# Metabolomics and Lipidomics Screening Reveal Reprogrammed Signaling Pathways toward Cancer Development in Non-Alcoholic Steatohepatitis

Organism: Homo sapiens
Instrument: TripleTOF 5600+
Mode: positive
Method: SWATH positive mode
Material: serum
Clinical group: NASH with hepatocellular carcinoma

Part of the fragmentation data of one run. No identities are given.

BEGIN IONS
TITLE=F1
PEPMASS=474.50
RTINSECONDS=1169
253.0750 38
309.1346 28
341.0210 32
341.3077 100
342.3123 26
383.2101 45
403.3284 22
411.3273 26
427.3207 22
429.3393 36
445.1237 42
445.3298 28
447.3480 41
452.3727 55
453.3734 25
457.2402 90
458.2407 24
459.2739 29
463.3449 59
464.3162 44
465.3471 58
466.3506 21
END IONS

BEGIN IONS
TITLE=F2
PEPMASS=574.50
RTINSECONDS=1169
86.0952 3
104.1052 25
184.0727 3
503.2516 62
504.2570 25
505.2539 12
506.2566 2
524.3688 9
525.3680 4
550.3837 2
550.6237 4
560.5197 3
562.3240 100
563.3282 68
564.3246 74
565.3278 15
566.3300 3
END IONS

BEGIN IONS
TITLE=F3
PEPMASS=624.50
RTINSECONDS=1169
104.1073 7
184.0732 15
221.0838 6
355.0726 17
356.0707 7
487.2811 12
503.2543 16
546.3572 27
547.3575 7
562.3286 100
563.3331 32
564.3388 12
610.1887 35
611.1911 17
611.3562 7
612.1890 17
613.1911 7
615.4275 8
616.1819 11
617.4437 7
620.2874 14
622.2859 8
END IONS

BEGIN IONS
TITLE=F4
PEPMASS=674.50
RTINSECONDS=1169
133.0861 14
184.0737 31
429.0827 16
430.0924 12
503.2552 18
546.3551 24
562.3311 100
563.3314 27
564.3322 13
616.1805 19
653.4460 12
655.3838 30
656.4929 18
657.5024 19
658.5029 12
661.4376 20
662.4588 18
663.2964 12
664.4589 12
665.4131 12
666.4523 16
671.4169 13
END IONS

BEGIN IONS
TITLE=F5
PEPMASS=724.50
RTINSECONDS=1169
133.0867 6
184.0750 81
503.2544 7
562.3340 56
563.3318 20
564.3283 8
682.4619 9
701.3848 8
702.4150 6
703.5807 100
704.5809 46
705.4848 12
705.5782 13
706.4822 9
712.1973 9
713.4020 5
713.4996 8
714.4926 5
715.4968 6
719.5704 6
721.4460 9
722.5098 82
END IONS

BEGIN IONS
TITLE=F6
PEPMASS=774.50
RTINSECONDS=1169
184.0730 34
309.2795 8
503.2514 13
546.3547 10
562.3300 88
563.3238 24
564.3268 9
636.2657 7
749.4951 18
752.1757 7
752.5321 8
753.4956 9
755.1935 8
756.5516 33
757.5757 9
758.5242 7
759.5139 12
766.5311 100
767.5322 54
768.5068 32
770.1547 13
774.5084 7
END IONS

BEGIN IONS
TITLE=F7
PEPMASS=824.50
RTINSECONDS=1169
184.0722 20
284.3266 8
503.2545 11
524.3655 12
525.3643 6
546.3508 55
547.3497 15
562.3231 100
563.3238 23
564.3231 11
803.5148 5
804.5490 8
806.5696 70
807.5715 34
807.6953 6
808.5623 13
810.5560 45
811.5517 15
812.5434 8
818.5018 7
820.5419 10
821.5275 6
END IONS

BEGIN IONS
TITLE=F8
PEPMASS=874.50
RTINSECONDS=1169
503.2537 8
546.3533 30
547.3589 10
562.3266 100
563.3270 28
564.3261 17
565.3290 5
577.5198 6
603.5301 6
852.5212 5
853.4377 5
854.5862 17
855.5527 8
855.6042 6
861.0048 5
861.5378 6
864.5703 7
867.4794 6
869.5678 9
870.2195 5
870.5502 7
871.5230 5
END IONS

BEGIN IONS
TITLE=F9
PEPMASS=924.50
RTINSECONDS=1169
487.2796 6
503.2531 5
524.3698 7
525.3724 4
546.3539 64
547.3589 24
548.3559 6
562.3286 100
563.3274 32
564.3242 15
565.3304 4
620.2839 3
903.5792 3
904.0280 3
906.5635 4
911.4487 4
912.6263 3
913.5953 5
914.5924 3
919.5563 3
920.6282 9
921.6495 5
END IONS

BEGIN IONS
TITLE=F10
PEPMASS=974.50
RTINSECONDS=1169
503.2568 6
524.3740 9
525.3729 3
546.3549 57
547.3562 19
548.3674 5
562.3294 100
563.3328 36
564.3304 14
565.3314 4
950.6047 4
951.5872 5
954.6304 3
960.5582 3
962.5549 4
963.5877 3
964.5490 2
964.6281 7
965.6243 3
966.5696 3
968.5851 3
970.5681 5
END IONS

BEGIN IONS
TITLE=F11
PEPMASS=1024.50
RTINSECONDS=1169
104.1063 3
503.2546 6
506.3615 3
524.3709 54
525.3766 22
526.3793 4
546.3525 53
547.3543 20
548.3604 3
562.3258 100
563.3333 40
564.3254 23
565.3301 3
627.4663 4
1001.6580 2
1002.6174 3
1005.4957 3
1005.6921 5
1007.6335 3
1010.7225 2
1011.6942 2
1016.6448 3
END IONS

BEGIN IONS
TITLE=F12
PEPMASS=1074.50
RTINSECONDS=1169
503.2519 4
524.3691 7
546.3517 26
547.3572 8
562.3258 100
563.3284 38
564.3256 17
565.3291 3
1049.7449 3
1050.7375 18
1051.7533 7
1052.7118 5
1053.7363 3
1054.6903 4
1065.6246 4
1066.6288 4
1068.6886 6
1069.6266 3
1069.7161 66
1070.7197 45
1071.7278 17
1072.7284 6
END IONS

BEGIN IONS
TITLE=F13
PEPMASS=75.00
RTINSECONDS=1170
51.0218 3
53.0013 13
53.0360 6
54.0005 2
55.0536 6
56.0487 3
59.0486 100
60.0476 8
60.0816 8
61.0284 15
67.0544 3
67.9925 2
69.0435 11
70.0616 11
72.0821 3
END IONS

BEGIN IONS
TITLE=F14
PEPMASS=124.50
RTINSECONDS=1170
58.0286 15
58.0657 60
59.0493 50
59.0725 23
65.0391 67
67.0564 8
70.0636 11
72.0806 14
73.0642 27
77.0395 20
79.0555 11
91.0556 14
93.0372 14
93.0622 10
108.0798 25
109.0110 12
114.0925 11
118.0870 100
119.0905 10
121.0293 42
122.0374 8
122.0979 14
END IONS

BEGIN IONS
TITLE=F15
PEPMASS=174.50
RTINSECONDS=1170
55.0541 12
65.0384 18
73.0648 20
77.0396 11
93.0672 14
105.0703 14
121.0300 16
130.0675 12
133.0683 16
135.0446 26
135.1041 14
149.0233 100
150.0290 21
151.0264 14
158.0937 13
158.1541 92
159.1586 20
162.1300 11
163.1210 18
170.0988 13
171.1018 12
172.1114 18
END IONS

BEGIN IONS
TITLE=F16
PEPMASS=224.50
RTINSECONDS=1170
57.0700 9
105.0696 7
121.0326 13
121.1018 7
129.0691 9
131.0845 8
133.1031 8
141.0015 10
145.1017 11
149.0238 100
150.0277 7
155.1031 8
159.0683 8
177.0554 8
205.1598 46
206.1621 9
207.1684 8
214.0921 8
217.1045 9
219.1715 8
220.1821 10
222.1119 9
END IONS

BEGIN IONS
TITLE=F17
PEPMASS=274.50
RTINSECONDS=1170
57.0693 3
60.0798 4
121.0262 5
149.0217 100
150.0252 14
205.0848 4
END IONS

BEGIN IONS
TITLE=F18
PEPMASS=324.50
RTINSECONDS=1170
81.0683 23
91.0527 22
95.0841 24
133.0974 29
147.0784 44
149.0226 23
181.0842 32
227.1993 42
237.1516 27
264.2660 25
277.2141 35
279.2324 63
280.2330 21
295.2265 73
297.2438 28
301.1382 57
304.2999 64
305.2970 24
313.2536 27
314.2655 32
317.1157 100
318.1133 26
END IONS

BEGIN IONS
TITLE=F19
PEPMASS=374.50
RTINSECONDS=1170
133.1006 15
135.1173 19
149.0238 40
195.1342 15
227.2024 28
279.2327 29
287.2383 15
301.2541 17
303.2751 25
305.2490 18
307.2625 13
313.2526 28
319.2621 38
329.2471 32
331.2636 100
332.2659 28
347.2573 40
349.2719 77
350.2848 18
355.0692 16
365.2683 20
368.3169 44
END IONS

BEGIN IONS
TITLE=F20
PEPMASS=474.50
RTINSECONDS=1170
253.0703 27
309.1342 28
341.0192 28
341.3045 100
342.3101 24
383.2071 27
411.3289 20
421.3315 18
427.3260 23
429.3368 26
437.3401 19
445.1239 27
445.3340 39
447.3412 54
452.3701 60
453.3746 23
457.2356 69
458.2429 25
461.3266 18
463.3460 34
464.3142 47
465.3481 52
END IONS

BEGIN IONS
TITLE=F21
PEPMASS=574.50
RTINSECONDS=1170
86.0962 4
104.1061 23
184.0745 3
503.2562 63
504.2594 26
505.2555 15
506.2541 2
524.3755 11
525.3788 4
550.6271 3
560.5413 2
562.3269 100
563.3312 69
564.3288 43
565.3306 14
566.3307 3
END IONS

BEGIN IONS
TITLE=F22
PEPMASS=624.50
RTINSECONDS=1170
184.0750 19
355.0704 24
356.0723 10
487.2816 15
503.2567 20
524.3769 9
546.3527 31
547.3521 11
562.3281 100
563.3345 29
564.3274 17
610.1826 34
611.1823 32
611.3604 9
612.1810 23
613.1930 8
614.1995 7
616.1762 13
617.1788 8
617.4333 8
620.2900 12
622.2939 9
END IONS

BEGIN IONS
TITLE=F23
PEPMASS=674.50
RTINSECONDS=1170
133.0862 8
184.0737 22
429.0894 16
503.2518 14
524.3726 11
546.3508 26
547.3723 12
562.3275 100
563.3298 35
564.3359 14
616.1907 11
653.4324 17
655.3906 15
656.4606 9
656.5172 9
657.4932 9
661.4597 24
662.4432 19
665.4155 11
666.4491 10
669.3560 9
671.4702 11
END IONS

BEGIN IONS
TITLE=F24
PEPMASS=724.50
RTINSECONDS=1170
133.0868 7
184.0745 84
503.2579 10
546.3584 6
562.3332 56
563.3374 19
564.3376 8
682.4611 7
700.4097 6
701.4180 13
703.5788 100
704.5850 49
705.4863 13
705.5838 17
706.5175 9
707.5149 7
708.4905 7
709.4230 6
710.1912 6
712.2019 6
713.5014 10
722.5084 100
END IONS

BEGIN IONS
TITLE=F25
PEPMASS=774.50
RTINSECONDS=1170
184.0734 25
503.2538 9
546.3516 8
562.3271 74
563.3325 28
564.3240 8
749.5126 12
750.4938 9
751.4568 8
753.5047 8
754.5366 8
756.5512 31
757.4314 9
757.5643 8
758.2180 11
758.5472 9
759.2366 12
766.5328 100
767.5377 44
768.5484 29
769.5108 8
770.5096 12
END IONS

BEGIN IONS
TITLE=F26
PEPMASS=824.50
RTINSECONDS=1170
184.0724 28
284.3297 12
503.2607 14
546.3472 59
547.3561 11
562.3269 100
563.3318 37
564.3234 17
803.5220 10
804.5743 10
806.5707 88
807.5706 58
807.7007 14
808.5732 15
809.5652 8
810.5549 55
811.5610 29
812.5495 15
816.5532 8
818.5250 8
819.5171 9
820.5180 8
END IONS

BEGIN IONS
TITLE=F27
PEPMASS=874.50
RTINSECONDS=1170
457.2448 4
503.2562 7
504.2568 4
524.3687 4
525.3810 4
546.3547 32
547.3575 10
562.3290 100
563.3354 29
564.3362 13
579.5494 4
837.5522 4
850.7723 5
854.5820 15
855.5699 12
856.5643 6
858.5101 4
861.0471 4
864.5653 3
869.5788 10
870.5761 4
871.5439 4
END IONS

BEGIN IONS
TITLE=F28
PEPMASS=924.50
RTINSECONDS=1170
104.1072 2
284.3342 2
487.2805 2
503.2555 6
524.3712 5
546.3564 69
547.3554 24
548.3675 3
562.3295 100
563.3325 27
564.3307 13
565.3256 3
902.0511 2
906.5449 3
910.6077 3
912.6049 5
913.5699 3
913.6547 2
914.0916 2
920.0112 4
920.6516 5
921.9980 4
END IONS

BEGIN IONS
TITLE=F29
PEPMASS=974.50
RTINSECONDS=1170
503.2508 5
524.3669 15
525.3667 7
546.3536 49
547.3563 15
548.3556 3
562.3265 100
563.3314 34
564.3289 12
565.3292 2
951.5763 3
956.5897 3
958.6420 2
960.6385 3
963.6265 2
964.5839 4
964.6497 4
965.6205 3
966.6167 3
972.6505 2
END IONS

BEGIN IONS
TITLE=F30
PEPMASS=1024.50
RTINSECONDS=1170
503.2539 4
524.3718 48
525.3777 18
526.3803 3
546.3560 49
547.3593 17
548.3582 5
562.3304 100
563.3329 37
564.3276 16
565.3257 5
627.4681 3
1000.6875 3
1002.6630 6
1003.6460 4
1004.5760 3
1005.6996 5
1006.6992 3
1010.7186 4
1011.7138 3
1016.6766 3
1018.6261 4
END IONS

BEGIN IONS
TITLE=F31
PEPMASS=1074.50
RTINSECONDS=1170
503.2579 5
524.3677 5
546.3529 26
547.3581 8
562.3276 100
563.3317 33
564.3275 17
1049.7383 4
1050.7389 21
1051.7437 5
1052.7026 4
1053.7067 4
1053.9417 3
1054.7067 7
1056.6798 3
1060.6373 3
1065.6240 5
1068.6877 5
1069.7218 77
1070.7224 42
1071.7198 17
1072.7285 7
END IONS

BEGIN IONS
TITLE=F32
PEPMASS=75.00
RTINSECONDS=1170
53.0018 11
53.0376 6
58.0653 2
59.0486 100
60.0522 8
60.0803 6
61.0300 11
61.0390 3
69.0434 18
70.0634 4
72.0420 2
END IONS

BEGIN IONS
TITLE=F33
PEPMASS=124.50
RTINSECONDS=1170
58.0655 87
59.0489 65
59.0732 24
65.0386 66
67.0467 20
72.0811 16
73.0653 40
77.0385 19
80.0481 13
91.0566 13
92.0541 9
93.0329 11
93.0588 16
103.0566 9
108.0802 13
109.0097 10
114.0900 16
118.0855 100
119.0894 11
121.0275 62
122.0293 13
122.0958 17
END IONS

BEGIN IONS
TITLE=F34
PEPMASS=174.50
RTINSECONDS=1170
65.0374 13
73.0636 20
91.0523 14
93.0687 16
102.0901 16
105.0670 15
107.0759 11
115.0509 14
121.0269 27
133.0610 20
135.0442 18
135.1027 12
149.0232 100
149.1183 13
150.0284 17
152.1427 14
158.0926 24
158.1540 87
161.0952 13
162.1125 22
163.0387 15
163.1198 11
END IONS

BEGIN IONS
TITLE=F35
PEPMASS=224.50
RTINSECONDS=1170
57.0690 7
105.0661 10
107.0823 7
119.0809 8
121.0254 16
129.0681 9
135.1152 10
141.0006 9
145.1003 11
149.0219 100
158.0244 8
159.0616 12
195.1303 7
204.1401 10
205.1570 48
207.1569 9
214.0937 8
217.1075 14
219.1698 8
220.1777 24
221.1657 9
222.1089 15
END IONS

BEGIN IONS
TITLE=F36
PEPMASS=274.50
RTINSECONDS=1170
57.0685 2
60.0797 3
121.0268 3
149.0211 100
150.0251 12
205.0847 5
256.2961 2
END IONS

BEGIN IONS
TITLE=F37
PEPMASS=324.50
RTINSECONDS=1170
107.0513 25
133.0970 24
147.0810 54
149.0605 25
181.0860 61
227.2015 37
237.1458 50
277.2184 35
279.2349 85
281.2478 35
283.2354 30
289.2372 24
295.2336 49
296.2300 26
297.2419 45
301.1418 54
304.3014 53
305.2687 32
307.2483 35
310.2386 25
313.2604 36
317.1138 100
END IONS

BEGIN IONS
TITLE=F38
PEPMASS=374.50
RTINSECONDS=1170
105.0333 16
135.1169 14
149.0233 35
163.0752 18
227.2027 21
279.2318 34
287.2382 16
301.2520 17
305.2468 20
313.2517 27
319.2663 30
329.2503 40
331.2643 100
332.2698 24
347.2587 39
348.2619 15
349.2754 62
350.2792 24
361.2803 13
365.2660 24
367.2804 14
368.3138 34
END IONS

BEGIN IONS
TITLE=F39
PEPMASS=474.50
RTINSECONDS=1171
253.0692 27
309.1276 24
341.0145 44
341.3046 100
383.2012 28
401.3038 22
421.3278 26
427.3223 23
429.0963 20
429.3356 40
437.3383 24
445.1184 49
445.3315 33
447.3450 60
452.3680 62
455.3498 22
457.2352 98
458.2343 44
461.3232 39
463.3385 44
464.3151 62
465.3495 67
END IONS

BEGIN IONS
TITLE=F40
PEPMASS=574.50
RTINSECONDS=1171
86.0950 3
104.1050 21
184.0730 3
503.2526 60
504.2563 23
505.2534 12
506.2564 2
524.3707 12
525.3703 4
550.3807 2
550.6284 4
560.5381 3
561.3030 2
562.3245 100
563.3292 71
564.3267 42
565.3295 14
566.3318 3
END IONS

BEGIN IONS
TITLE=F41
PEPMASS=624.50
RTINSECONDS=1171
184.0726 16
355.0709 22
356.0778 6
487.2834 12
503.2607 15
524.3753 7
546.3539 28
547.3569 7
562.3287 100
563.3298 33
564.3275 19
605.3359 5
610.1874 29
611.1857 25
612.1873 11
613.3342 5
616.1748 13
617.1774 7
617.4381 8
620.2880 14
621.2917 7
622.2939 7
END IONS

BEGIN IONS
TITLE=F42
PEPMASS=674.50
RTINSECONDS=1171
184.0731 32
307.2653 11
341.0182 12
429.0887 19
487.2798 15
503.2552 15
546.3480 24
562.3270 100
563.3311 22
564.3254 15
616.1702 17
653.4349 18
655.3813 38
656.3856 15
656.4974 32
657.5044 22
658.4935 12
661.4418 33
662.4260 15
663.4433 15
664.4230 12
666.4683 18
END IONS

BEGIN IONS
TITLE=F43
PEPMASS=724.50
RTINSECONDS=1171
133.0854 6
184.0716 86
457.2267 6
503.2527 8
546.3427 9
562.3245 61
563.3284 22
564.3304 12
682.4609 6
700.4013 9
701.4027 8
701.5048 6
703.5699 100
704.5695 43
705.4728 21
705.5778 11
706.4973 7
706.5685 6
707.4668 6
720.4387 6
722.5029 85
724.5046 11
END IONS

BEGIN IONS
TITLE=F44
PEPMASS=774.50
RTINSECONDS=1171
133.0867 8
184.0731 39
309.2786 10
503.2533 19
546.3573 13
562.3284 78
563.3293 30
564.3244 12
749.5098 12
752.4807 8
754.1686 9
756.5551 34
757.5428 16
758.2213 14
758.5611 11
760.2335 9
766.5297 100
767.5366 47
768.1522 13
768.5315 20
769.5510 13
770.1504 14
END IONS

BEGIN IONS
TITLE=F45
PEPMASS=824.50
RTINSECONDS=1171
184.0723 27
284.3345 10
309.2827 8
503.2532 17
524.3660 12
546.3531 48
547.3566 16
562.3282 100
563.3285 41
564.3314 14
805.5538 6
806.5704 68
807.5828 46
807.6901 6
808.5873 19
810.5562 34
811.5694 22
812.5059 6
813.5181 7
815.5791 7
819.4102 6
820.5112 7
END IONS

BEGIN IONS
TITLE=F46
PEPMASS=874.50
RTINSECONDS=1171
503.2537 10
524.3730 7
546.3521 33
547.3386 7
562.3267 100
563.3286 38
564.3285 9
852.5128 6
854.5854 19
855.5737 13
856.5550 7
858.5912 7
859.0765 5
859.5145 5
860.5590 6
863.4672 5
865.5529 7
869.5681 15
870.0597 8
870.5732 6
871.5466 5
872.0256 5
END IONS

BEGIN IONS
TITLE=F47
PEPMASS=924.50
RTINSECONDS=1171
503.2432 7
524.3652 6
546.3505 70
547.3544 24
548.3563 6
562.3260 100
563.3306 28
564.3303 13
565.3300 4
902.0247 3
902.5411 4
907.2595 5
912.6354 5
913.6378 5
915.6122 3
918.0114 4
920.0197 4
920.6625 6
921.5246 3
921.6618 3
922.0056 4
922.5517 4
END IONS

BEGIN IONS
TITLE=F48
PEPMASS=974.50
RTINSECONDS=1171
503.2612 4
524.3637 13
525.3663 5
546.3564 50
547.3557 13
548.3643 3
562.3276 100
563.3274 36
564.3265 15
565.3283 3
955.5383 2
957.5657 3
961.6374 2
962.0497 3
963.6265 3
964.5991 6
965.6378 2
966.5508 2
968.5735 3
969.6103 2
END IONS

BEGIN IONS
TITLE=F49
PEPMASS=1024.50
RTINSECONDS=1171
503.2546 4
504.2592 2
524.3717 46
525.3750 16
526.3763 4
546.3533 48
547.3538 15
548.3529 4
562.3281 100
563.3312 36
564.3273 15
565.3329 3
1000.6784 3
1001.6562 2
1002.6699 4
1005.6732 3
1006.6788 5
1008.6016 3
1010.7069 5
1011.7144 4
1015.6802 3
1018.6203 3
END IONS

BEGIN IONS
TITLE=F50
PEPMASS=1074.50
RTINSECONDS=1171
503.2561 3
524.3701 6
525.3845 4
546.3541 27
547.3562 11
562.3306 100
563.3335 38
564.3290 13
565.3363 3
1049.7374 5
1050.7399 15
1051.7594 5
1052.7263 3
1053.7013 4
1056.7119 3
1065.6602 4
1066.6917 5
1068.6866 5
1069.7224 65
1070.7280 44
1071.7312 18
1072.7013 6
END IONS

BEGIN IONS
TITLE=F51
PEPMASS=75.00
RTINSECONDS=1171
51.0210 3
52.0311 4
53.0020 17
53.0376 3
56.0492 5
58.0305 4
58.0679 2
58.8675 4
59.0496 100
60.0511 12
60.0801 5
61.0351 14
65.0405 3
69.0443 25
70.0655 8
72.0779 2
73.0645 2
END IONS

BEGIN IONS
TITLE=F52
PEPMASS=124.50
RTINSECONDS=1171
55.0539 8
58.0292 7
58.0650 62
59.0494 51
59.0726 16
65.0387 58
67.0401 7
72.0806 17
73.0643 40
77.0390 13
91.0550 16
93.0350 15
93.0607 10
107.0791 8
108.0767 13
109.0101 8
114.0931 25
118.0858 100
119.0856 14
121.0275 48
121.0830 8
122.0933 27
END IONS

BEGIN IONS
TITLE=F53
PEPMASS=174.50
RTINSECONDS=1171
65.0376 11
73.0657 12
97.0605 11
102.0927 12
119.0822 11
121.0293 16
133.0666 13
134.0642 13
135.0421 24
149.0220 73
150.0242 18
151.1147 11
152.1429 11
155.1048 13
157.0951 18
158.1526 100
159.1555 12
162.1103 20
163.0394 12
165.0841 11
170.0944 11
171.1451 11
END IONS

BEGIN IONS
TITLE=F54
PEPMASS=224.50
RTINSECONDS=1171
91.0522 8
109.0975 9
119.0854 10
121.0286 13
121.0965 11
140.9950 8
145.1004 9
149.0221 100
159.0647 18
161.1326 9
173.0790 11
177.0534 11
177.1249 11
203.1456 11
205.1572 57
206.1630 16
207.0361 9
207.1676 16
214.0944 10
217.1054 15
219.1732 11
220.1814 24
END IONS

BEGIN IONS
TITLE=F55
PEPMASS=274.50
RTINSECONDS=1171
57.0696 3
60.0802 3
121.0292 4
149.0238 100
150.0268 16
205.0874 6
256.3004 2
END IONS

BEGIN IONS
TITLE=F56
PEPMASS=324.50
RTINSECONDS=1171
95.0845 29
133.0987 29
147.0784 56
149.0563 40
181.0844 100
227.1966 40
237.1491 82
259.2033 31
277.2128 37
279.2321 79
295.2228 68
297.2424 29
301.1423 79
304.2979 92
305.2761 76
306.2596 31
307.2010 32
309.2348 45
313.2557 46
317.1132 92
319.1142 33
319.2325 66
END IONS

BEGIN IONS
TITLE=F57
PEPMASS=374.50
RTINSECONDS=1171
105.0323 20
133.0989 19
135.1143 26
149.0222 57
227.2014 28
279.2334 50
287.2379 22
301.2516 22
305.2509 25
313.2510 26
319.2650 33
329.2480 46
331.2646 100
332.2674 32
347.2619 62
349.2780 96
350.2805 35
355.2782 25
365.2699 21
367.2908 27
368.3159 53
369.2456 23
END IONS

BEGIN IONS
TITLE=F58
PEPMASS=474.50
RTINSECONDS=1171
341.0222 39
341.3054 87
342.3072 26
383.2090 26
401.3147 24
403.3285 39
421.3289 25
427.3235 33
429.0867 43
429.3348 48
437.3372 36
445.1163 49
445.3311 32
447.3477 70
452.3681 84
453.3806 34
457.2378 100
458.2423 35
461.3277 39
463.3418 43
464.3188 65
465.3588 72
END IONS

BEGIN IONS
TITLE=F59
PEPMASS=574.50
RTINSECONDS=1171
86.0962 3
104.1070 21
184.0748 4
503.2561 52
504.2584 50
505.2589 10
506.2641 2
524.3733 12
525.3754 4
550.6296 3
562.3275 100
563.3320 69
564.3301 39
565.3331 12
566.3322 2
END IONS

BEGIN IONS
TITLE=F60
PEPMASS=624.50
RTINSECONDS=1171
104.1079 7
184.0736 15
221.0857 7
355.0696 22
356.0716 7
487.2819 13
503.2547 18
546.3570 37
547.3563 11
562.3301 100
563.3295 37
564.3321 14
610.1794 30
611.1876 18
611.3559 9
612.1743 19
613.1848 7
616.1724 19
617.4257 7
620.2827 19
621.4079 6
622.2905 7
END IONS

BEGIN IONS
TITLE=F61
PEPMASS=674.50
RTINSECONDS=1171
133.0854 17
177.1122 11
184.0723 41
429.0890 15
503.2572 18
546.3416 25
562.3232 100
563.3270 27
564.3231 17
616.1783 18
653.4434 18
655.3710 52
656.3871 16
656.4833 43
657.4908 16
661.4500 43
662.4363 33
663.4407 12
664.4455 16
665.3559 12
669.4932 11
670.4626 11
END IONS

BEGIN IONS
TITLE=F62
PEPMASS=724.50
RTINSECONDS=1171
133.0845 7
184.0730 69
185.0766 7
503.2460 7
562.3263 52
563.3230 18
564.3310 8
700.4066 8
700.5278 6
701.4119 12
703.4742 5
703.5787 100
704.5765 50
705.4744 9
705.5789 12
706.4721 6
706.5328 5
707.4471 6
708.4833 6
721.4442 5
722.5059 89
724.5052 14
END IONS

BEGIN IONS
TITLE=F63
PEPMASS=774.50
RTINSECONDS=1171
184.0737 42
503.2605 12
546.3522 20
562.3265 93
563.3356 27
564.3286 12
749.4973 11
752.1862 8
752.5139 8
754.1639 9
754.5197 9
755.4595 8
756.5507 45
757.5747 26
758.2425 14
759.2281 10
759.5499 10
760.2164 14
766.5388 100
767.5283 63
768.5376 20
769.5497 18
END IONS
